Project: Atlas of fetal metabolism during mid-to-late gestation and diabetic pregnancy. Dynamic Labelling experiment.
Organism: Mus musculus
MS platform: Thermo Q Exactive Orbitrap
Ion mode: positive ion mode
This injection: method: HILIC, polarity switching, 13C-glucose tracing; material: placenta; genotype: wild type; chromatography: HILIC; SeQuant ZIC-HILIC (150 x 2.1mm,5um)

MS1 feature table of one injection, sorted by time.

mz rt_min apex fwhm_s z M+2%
790.6472 9.13 7.9e3 64 - -
220.8959 9.13 3.6e3 24 - -
152.0564 9.19 7.9e4 17 - -
386.0459 9.19 5.1e4 17 - -
186.9116 9.19 4.6e4 61 - -
408.0276 9.19 1.8e4 14 - -
326.9818 9.19 1.1e4 17 - -
242.8779 9.19 9.1e3 58 - -
262.0398 9.19 8.4e3 34 - -
430.0095 9.19 7.6e3 14 - -
306.8699 9.19 7.5e3 68 - -
204.9223 9.19 6.6e3 51 - -
127.0389 9.25 6.5e4 17 - -
175.0822 9.25 5.9e4 14 - -
225.0151 9.25 5.1e4 17 - -
98.9844 9.25 4.6e4 21 - -
304.9998 9.25 4.1e4 17 - -
243.0733 9.25 3.4e4 34 - -
207.0049 9.25 2.6e4 17 - -
145.0969 9.25 1.2e4 34 - -
278.0628 9.25 9.9e3 17 - -
250.8912 9.25 9.4e3 51 - -
140.0105 9.25 9.3e3 14 - -
265.0553 9.25 8.7e3 34 - -
184.9195 9.25 5.3e3 41 - -
681.0669 9.30 1.9e4 20 - -
318.1763 9.30 1.6e4 14 - -
596.0603 9.30 1.3e4 14 - -
681.3540 9.30 1.1e4 20 - -
596.1853 9.30 1.0e4 24 - -
143.1177 9.30 6.8e3 38 - -
140.1068 9.30 5.9e3 91 - -
99.0443 9.30 5.5e3 84 - -
369.0221 9.30 4.4e3 34 - -
157.1221 9.30 3.6e3 31 - -
551.9652 9.36 7.3e4 17 - -
426.9899 9.36 4.6e4 17 - -
573.9472 9.36 3.3e4 17 - -
448.9716 9.36 2.5e4 17 - -
309.1644 9.36 2.3e4 13 - -
